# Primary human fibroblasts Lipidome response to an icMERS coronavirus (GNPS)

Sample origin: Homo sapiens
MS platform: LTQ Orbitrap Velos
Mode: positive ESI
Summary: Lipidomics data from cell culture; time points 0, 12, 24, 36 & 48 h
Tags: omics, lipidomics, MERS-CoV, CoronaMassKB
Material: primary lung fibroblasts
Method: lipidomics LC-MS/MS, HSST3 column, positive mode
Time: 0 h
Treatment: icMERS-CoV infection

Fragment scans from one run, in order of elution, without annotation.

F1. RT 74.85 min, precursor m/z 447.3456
85.0979 89
99.0598 89
141.0528 539
148.9949 35
289.1138 999
307.2179 253
429.4745 39
431.2206 40

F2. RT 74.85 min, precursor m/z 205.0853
109.1012 173
121.1011 329
135.1160 313
145.0680 127
149.1323 306
159.1160 205
163.1118 284
187.1097 212
187.1466 105
205.0866 999

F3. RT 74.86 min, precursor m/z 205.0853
101.0883 38
115.0997 39
123.1647 88
143.1832 46
145.0455 42
147.1789 72
149.1225 999
163.0991 168
187.2144 353
188.1408 186
188.8864 52

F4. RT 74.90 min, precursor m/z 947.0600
886.8796 58
928.3298 87
929.1715 326
930.1033 999

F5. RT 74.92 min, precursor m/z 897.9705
589.8093 76
629.8610 72
631.8217 95
645.7502 91
673.9941 81
687.9496 83
701.9637 67
716.0089 78
757.9811 74
771.9504 85
800.0763 87
814.0767 85
828.1270 114
842.0571 108
871.1757 132
880.1362 999
880.9432 133
881.7239 70

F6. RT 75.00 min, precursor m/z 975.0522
922.0999 39
940.2244 45
957.2014 83
958.1991 999

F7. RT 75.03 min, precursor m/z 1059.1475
787.8990 96
805.4297 69
903.2693 60
954.2175 66
983.4192 98
984.9283 63
988.1809 59
990.1390 71
998.6238 59
999.3328 90
1000.2478 185
1002.0942 99
1004.3226 62
1006.2781 125
1021.2322 74
1024.3058 557
1041.3336 999
1042.3378 811

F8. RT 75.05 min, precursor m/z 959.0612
603.7202 37
631.7322 44
659.7424 36
899.0560 83
899.9575 48
923.1357 76
924.2147 143
940.9771 545
942.1119 999

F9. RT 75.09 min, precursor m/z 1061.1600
127.0620 620
207.7888 624
207.8004 573
405.4419 711
439.1056 728
469.3034 661
473.9334 866
595.6012 728
640.2340 861
809.3942 704
1034.1573 941
1043.0771 999

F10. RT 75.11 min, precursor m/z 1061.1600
675.7120 52
773.8898 38
787.9183 71
1002.0950 38
1004.3180 31
1006.1744 46
1008.2676 39
1017.0613 39
1025.2731 118
1026.2288 71
1043.2539 999
1044.2001 205

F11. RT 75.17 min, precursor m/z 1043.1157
538.6642 37
687.7874 122
715.9197 62
718.9410 44
969.2461 108
983.2517 80
990.2494 132
1007.3236 155
1008.2290 999
1010.5253 35
1011.2728 38
1024.5955 36
1025.4520 585
1026.2710 339

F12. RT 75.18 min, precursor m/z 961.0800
97.1004 625
111.1159 370
130.8587 330
159.0484 409
171.1169 999
172.1190 470
184.0712 452
227.1808 381
255.0149 429
348.1493 330
350.1919 377
439.2324 888
491.6752 340
596.6395 331
691.5070 896
855.0107 389
924.6237 371
943.8090 466

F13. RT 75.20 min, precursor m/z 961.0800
605.7035 35
633.7549 38
661.8662 38
900.7772 45
925.9825 267
927.0583 81
943.1954 432
944.0872 999
945.1102 150

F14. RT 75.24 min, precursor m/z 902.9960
590.7899 139
591.7886 69
603.6411 54
646.8158 90
647.9429 38
885.2030 472
886.1259 999

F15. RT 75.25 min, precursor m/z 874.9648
356.4328 42
562.7833 45
575.5995 86
577.6909 47
590.7345 50
601.6184 37
603.7195 32
618.8021 46
689.8634 33
815.0082 39
840.0155 36
857.0609 477
858.0802 999

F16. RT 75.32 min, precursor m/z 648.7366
647.7249 265
648.3080 5
648.3538 5
648.4078 7
648.4535 6
648.5075 8
648.5511 6
648.7352 999
648.9070 6
648.9548 6
649.0040 5
649.0541 5

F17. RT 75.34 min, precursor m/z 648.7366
648.0389 276
648.9342 999

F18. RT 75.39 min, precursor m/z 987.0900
927.1217 61
929.1029 43
952.0128 65
968.4886 107
969.3860 413
970.1842 999

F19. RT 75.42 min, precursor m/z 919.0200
103.9296 216
113.9164 224
184.0725 999
200.0102 278
222.9674 248
311.9539 214
311.9739 226
319.0417 272
356.3872 332
356.6682 244
357.0505 232
437.3619 276
540.4806 223
553.3337 268
737.4525 283
753.9543 287
900.9947 386

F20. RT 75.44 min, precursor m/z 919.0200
279.2615 44
606.8380 47
621.0404 47
638.7324 49
651.6847 41
680.8168 51
802.8767 37
843.6278 38
857.8683 59
858.9333 36
859.8417 53
863.0857 32
873.1184 113
883.0459 80
884.1051 56
900.9453 616
902.0890 999
903.1957 73

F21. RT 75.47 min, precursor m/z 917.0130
106.9519 67
110.1405 79
111.1168 137
142.1149 68
157.2052 68
159.1395 74
220.0034 61
286.9346 94
383.4561 68
406.8383 81
471.1940 74
491.8479 65
539.0041 73
899.0082 163
917.0195 999

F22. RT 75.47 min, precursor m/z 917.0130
856.6228 66
899.0482 379
900.1461 999

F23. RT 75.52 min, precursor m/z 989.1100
633.9164 35
689.7686 42
928.9423 55
933.2720 34
953.7195 47
971.2136 314
972.1652 999

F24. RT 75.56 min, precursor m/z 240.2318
100.1128 337
123.1272 45
136.1485 50
141.1577 119
155.1891 35
164.1331 139
180.1341 91
181.1890 999
194.2196 48
198.2227 51
222.2318 187
223.2389 148

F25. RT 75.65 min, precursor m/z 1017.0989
94.8702 650
96.8544 858
112.8632 802
126.1378 828
126.8818 699
259.2069 977
323.9373 755
362.1512 793
480.3513 999
627.0764 661
653.3234 784
705.3484 800
775.0842 780
796.9443 703
798.1637 734
825.6059 884
945.5222 839

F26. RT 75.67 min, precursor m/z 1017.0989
957.0360 57
982.2716 113
999.2174 219
1000.2776 999
1001.2839 39

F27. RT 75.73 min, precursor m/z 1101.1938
598.6417 33
605.6398 37
721.0127 44
817.9774 33
829.8730 86
918.5140 39
982.0822 45
1025.4781 60
1041.3436 129
1042.1564 64
1044.1414 34
1048.2932 81
1066.3717 335
1071.4971 39
1083.3683 344
1084.3297 999

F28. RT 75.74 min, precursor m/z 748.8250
184.0726 301
300.3250 999
328.3556 36
338.3769 386
660.7341 44
748.8285 142

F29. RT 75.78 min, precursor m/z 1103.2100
330.1709 90
604.8726 126
654.8425 98
735.6129 110
748.0693 95
790.8098 96
811.0221 113
893.2931 113
916.7078 103
957.7030 142
1027.4149 97
1043.0583 380
1044.1533 172
1046.5371 113
1048.2441 416
1071.7894 92
1085.2933 999
1086.1569 326

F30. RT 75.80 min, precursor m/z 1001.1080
605.7015 38
678.9871 46
746.0293 40
813.0675 62
889.1953 39
903.1356 45
913.5242 58
938.1940 38
941.0653 90
941.9102 52
957.1014 51
965.0834 68
966.2893 144
967.2347 69
969.2574 92
982.5369 112
983.2749 626
984.1517 999

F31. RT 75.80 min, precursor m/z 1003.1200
106.8942 878
115.0843 781
124.0576 601
127.0856 659
166.0747 846
184.0734 999
210.0602 689
237.0003 714
519.2925 699
671.5392 769
682.0021 784
903.9417 796
909.9595 665

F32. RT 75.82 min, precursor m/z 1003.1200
450.6888 129
497.4723 90
592.9550 71
593.6088 71
609.6211 87
647.7344 81
680.0669 87
729.7092 98
759.0325 77
813.0294 81
871.1748 124
897.2941 71
916.0652 121
941.0769 90
943.3647 165
968.1592 189
985.1572 999
986.2062 630

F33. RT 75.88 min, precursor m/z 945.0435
926.4783 31
927.1953 175
928.1388 999

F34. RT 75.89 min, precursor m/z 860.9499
272.2941 31
282.3146 129
296.3302 291
300.3250 999
328.3561 83
338.3768 105
352.3925 175
356.3873 570
842.9379 146
860.9489 698

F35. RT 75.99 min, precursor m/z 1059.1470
1041.2601 61
1042.2643 999

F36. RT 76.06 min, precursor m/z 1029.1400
599.6680 51
886.9412 42
888.2258 62
932.1892 51
954.3391 43
957.1445 51
969.2584 142
971.2742 123
983.2897 45
985.1353 74
987.2987 59
993.2014 116
994.1873 70
999.5295 82
1010.4595 96
1011.2660 486
1012.2080 999
1020.7180 43

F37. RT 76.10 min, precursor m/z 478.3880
307.3681 43
349.2668 40
360.2697 45
362.3956 43
365.2574 40
389.3467 46
415.4295 64
417.4536 55
418.3806 130
419.4166 94
420.3362 79
433.3574 59
442.3560 48
449.8929 102
459.7863 184
460.4371 999
461.4572 677
469.9610 78

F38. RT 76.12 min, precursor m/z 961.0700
646.8954 158
647.8552 265
648.8770 162
925.9148 364
942.2184 999
943.3170 859
944.0920 847

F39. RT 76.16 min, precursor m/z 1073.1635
399.3293 37
600.7820 34
1013.2256 43
1014.9795 50
1017.3334 92
1027.3707 30
1028.1635 40
1029.1403 41
1031.1447 41
1038.3177 36
1055.3367 298
1056.2920 999
1057.1177 167

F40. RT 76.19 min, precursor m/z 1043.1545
397.3278 80
481.5347 100
715.8674 102
722.5522 76
790.5319 80
831.7924 83
869.1976 94
912.9230 96
921.9919 76
982.9338 161
984.1565 103
985.4946 161
1001.9103 100
1007.3518 184
1008.4061 519
1023.2233 73
1025.1326 999
1026.1061 719

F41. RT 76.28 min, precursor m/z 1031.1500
322.3341 57
506.7554 56
559.7169 77
813.0586 51
844.9620 46
857.1735 54
899.0369 64
941.7468 72
953.1449 50
961.1498 65
971.0038 132
971.8840 48
975.3604 45
996.1975 191
997.1367 45
1001.3994 59
1013.2220 697
1014.2329 999

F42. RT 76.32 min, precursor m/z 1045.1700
265.1917 111
591.6889 153
627.7589 130
807.1147 110
907.2262 113
917.2284 125
930.7009 201
939.1313 125
971.9570 169
984.9998 412
986.7948 198
1010.2327 384
1018.0995 151
1026.5287 104
1027.3616 967
1028.2391 999
1029.0184 137
1036.3298 122

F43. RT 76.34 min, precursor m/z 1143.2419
527.5060 121
814.4478 131
858.2517 115
889.8632 96
890.9296 111
910.9474 119
949.2742 110
1009.3057 101
1039.2148 136
1067.4080 142
1083.3695 302
1085.3910 117
1086.4974 105
1087.3481 200
1088.0394 126
1108.2758 181
1125.3717 999
1126.2754 303

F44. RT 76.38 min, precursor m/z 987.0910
968.4775 108
969.4766 282
970.1975 999

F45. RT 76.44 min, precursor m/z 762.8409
184.0727 569
185.0763 55
338.3770 70
356.3874 999
762.8430 106

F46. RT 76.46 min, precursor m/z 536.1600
149.0444 463
167.0550 131
221.0836 97
223.0630 98
239.0940 62
281.0504 615
299.0610 999
326.9643 36
341.0173 87
344.9754 157
359.0274 156
415.0354 535
417.8547 50
476.8689 91
503.1060 70

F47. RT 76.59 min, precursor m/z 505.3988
205.2379 56
221.2212 52
253.1498 50
281.1407 65
282.1071 46
283.0711 150
417.1129 79
429.4712 76
431.1369 75
445.5138 275
447.3154 129
449.4666 47
460.0346 73
469.4649 91
477.6856 57
487.4760 999
488.4274 200
497.0870 156

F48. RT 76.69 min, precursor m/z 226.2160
86.0737 269
100.0653 311
123.1438 101
136.1190 34
141.0504 196
150.1805 187
166.1252 300
167.1328 999
168.0428 75
169.2011 33
184.1364 57
198.1653 33
208.2569 263
209.1187 195

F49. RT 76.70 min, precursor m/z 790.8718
184.0726 470
185.0764 70
186.0768 32
282.3147 47
300.3250 999
328.3564 39
338.3768 213
534.5948 110
772.8591 52
790.8734 298

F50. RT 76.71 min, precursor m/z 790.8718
300.3686 999
605.7261 82
649.7391 38
772.8940 55
773.8621 71

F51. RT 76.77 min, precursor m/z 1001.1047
531.4003 51
541.5311 73
592.8940 58
647.8365 66
657.8419 69
727.7213 56
886.7319 69
915.7574 73
924.9910 119
939.1869 88
941.0028 79
943.1166 58
964.7595 58
966.2141 205
983.2190 999
984.2008 813
985.2374 125
992.7074 75

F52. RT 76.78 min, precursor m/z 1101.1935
138.0022 792
249.8797 898
251.0842 871
328.8122 936
357.8936 923
386.8125 999
417.4743 944
541.8380 917
787.6344 991

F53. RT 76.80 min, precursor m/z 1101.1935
1083.1467 43
1084.3317 999

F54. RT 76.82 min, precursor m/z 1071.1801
393.2346 68
735.7705 70
867.2263 39
890.1261 50
912.7189 42
921.8571 47
945.0767 48
987.5111 39
1011.2339 191
1012.1923 107
1013.4425 140
1025.3657 39
1036.4349 73
1039.2871 42
1043.3315 42
1053.1515 436
1054.2725 999
1055.2206 62

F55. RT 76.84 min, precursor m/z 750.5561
361.2807 108
364.2972 599
387.2394 430
390.3631 730
521.9612 181
609.5435 152
663.5747 145
674.6741 120
675.6652 130
689.6840 165
690.7373 131
692.7839 112
714.6345 235
722.5287 111
732.1753 529
732.8060 999
733.7305 301
741.7231 130

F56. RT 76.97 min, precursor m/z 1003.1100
309.1088 104
604.5776 272
725.6069 167
742.6117 117
831.1482 130
888.8672 96
916.0488 97
942.3975 126
943.1224 411
944.1360 122
955.8854 127
956.9045 229
958.0786 168
960.9331 128
968.3312 167
985.2217 906
986.2506 999
994.3689 294

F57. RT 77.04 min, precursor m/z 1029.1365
477.7424 39
602.8038 46
836.7299 34
845.1440 40
852.6874 40
901.7750 39
913.2054 43
953.1373 33
965.7190 40
969.0405 93
970.9961 38
984.9001 40
993.8860 84
996.3263 32
1000.3429 38
1011.1710 526
1012.2974 999
1020.6947 36

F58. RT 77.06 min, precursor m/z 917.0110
282.3144 12
296.3299 28
300.3249 133
328.3557 11
338.3766 33
352.3922 60
356.3872 262
899.0000 48
917.0117 999

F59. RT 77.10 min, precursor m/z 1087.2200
606.4439 108
676.8922 120
708.8898 193
716.9193 143
758.8162 108
873.9077 116
905.2352 108
911.8021 120
957.3021 258
1027.0931 417
1028.0500 162
1029.1335 266
1030.0693 134
1043.9543 201
1051.1882 173
1052.4877 153
1069.0684 999
1070.2460 807

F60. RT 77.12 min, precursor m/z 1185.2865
629.5687 153
699.3007 102
769.6202 154
910.1729 141
993.7965 152
1025.1494 126
1060.2992 115
1103.6096 153
1123.4857 152
1125.6467 254
1129.5073 109
1139.4899 99
1147.4470 110
1150.4279 174
1151.1355 114
1158.4375 149
1167.5234 999
1168.4716 324

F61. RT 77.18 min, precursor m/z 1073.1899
449.4745 69
726.3373 56
756.8193 57
855.3154 52
891.1219 74
977.1248 65
1013.9650 47
1014.9873 74
1017.4290 45
1024.0562 80
1031.2490 50
1037.5326 57
1043.3689 46
1044.3051 72
1052.4830 56
1054.4252 69
1055.4199 488
1056.3335 999

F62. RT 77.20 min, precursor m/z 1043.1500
566.8379 76
659.7982 81
687.8298 131
857.6451 169
887.9113 131
927.8536 77
956.1351 172
958.8472 113
968.6245 76
982.8776 407
984.1952 112
986.1553 244
1007.2111 177
1008.2119 270
1011.1703 101
1025.2644 869
1026.3037 999
1030.1958 88

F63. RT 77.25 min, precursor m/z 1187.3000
626.8835 156
823.8162 185
838.9829 146
1019.1592 149
1032.7517 239
1085.1213 189
1100.0339 319
1102.2848 147
1127.8582 240
1130.1014 258
1131.1061 195
1132.1600 241
1144.3314 164
1151.2589 244
1160.6187 290
1169.3918 999
1170.6117 304
1185.3583 244

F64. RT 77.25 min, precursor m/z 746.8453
133.0849 5
184.0726 134
746.8442 999

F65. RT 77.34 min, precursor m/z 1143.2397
341.4025 80
423.4088 49
735.8149 54
808.6743 65
848.9572 49
855.2865 66
891.7316 237
946.8750 52
973.8489 48
1009.8595 65
1012.0575 136
1029.0905 56
1030.5793 118
1053.6608 74
1107.8197 132
1108.8154 54
1125.4014 292
1126.4740 999

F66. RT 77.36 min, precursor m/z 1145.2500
173.0953 230
201.1265 999
202.1308 292
233.7472 98
305.7480 127
381.9644 122
417.1989 109
475.1749 140
491.0298 112
527.4536 114
591.7109 112
709.7759 132
811.2142 135
1005.9233 126

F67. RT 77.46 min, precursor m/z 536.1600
149.0443 429
167.0549 128
221.0832 98
223.0627 99
239.0939 65
281.0502 560
299.0608 999
341.0167 80
344.9751 137
359.0274 157
415.0351 534
417.8557 67
476.8681 129
503.1052 95

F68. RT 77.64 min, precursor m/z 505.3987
207.1954 41
281.1786 54
283.1678 79
349.3186 34
373.3944 36
375.4024 48
417.2317 76
431.3921 44
445.3790 109
447.4504 80
448.1505 41
459.4996 62
469.3715 44
487.4567 999
488.4737 201
489.2208 38
496.4117 68
497.1727 92

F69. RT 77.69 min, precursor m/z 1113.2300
456.1218 289
717.3957 317
744.2115 286
813.2057 403
945.2100 261
1011.9946 331
1023.2402 249
1041.1530 375
1051.1807 205
1053.3381 723
1054.1479 302
1055.0814 250
1057.5026 245
1063.7638 221
1067.3408 283
1081.4613 577
1083.4294 320
1095.3778 999

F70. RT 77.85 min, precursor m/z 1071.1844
392.7444 50
594.8311 48
596.2009 50
839.7585 53
883.6571 46
887.8947 46
955.6763 51
968.7494 44
980.9524 69
985.8375 45
1012.1820 99
1013.2601 95
1025.6619 46
1028.3700 60
1035.3813 73
1036.8563 60
1053.4552 669
1054.3702 999

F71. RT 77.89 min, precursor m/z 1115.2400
347.2643 27
558.6224 21
688.0548 35
863.7473 19
897.9220 30
949.6741 19
975.0143 20
996.9908 23
1002.4277 31
1027.0892 50
1029.1537 18
1055.1504 22
1056.0408 38
1071.8744 18
1084.6583 28
1097.4545 153
1098.2344 30
1115.2343 999

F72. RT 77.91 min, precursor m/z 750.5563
361.3010 241
364.3935 587
387.4235 340
390.3959 509
392.4406 247
402.3561 91
594.9065 104
595.8276 499
596.7830 815
626.7980 115
690.6614 155
691.5474 91
692.5585 115
707.9030 122
714.8875 158
716.5671 75
732.7494 999
733.8241 260

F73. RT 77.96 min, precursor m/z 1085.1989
793.7422 124
850.6244 72
863.8448 81
925.0809 81
937.3889 62
997.7847 63
1007.1238 67
1023.1423 72
1025.2705 187
1026.0127 168
1027.4646 158
1040.9602 78
1041.8965 98
1049.2137 150
1050.1721 104
1051.6553 65
1067.2772 999
1068.1802 966

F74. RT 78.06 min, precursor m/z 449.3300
141.0678 470
142.0828 406
143.1704 98
289.2881 286
290.2337 571
291.1847 863
307.2769 78
308.2616 220
309.3014 194
361.3382 106
363.3426 71
389.4095 133
390.3615 97
391.4724 195
413.4599 175
431.4252 999
432.5162 257
433.1928 191
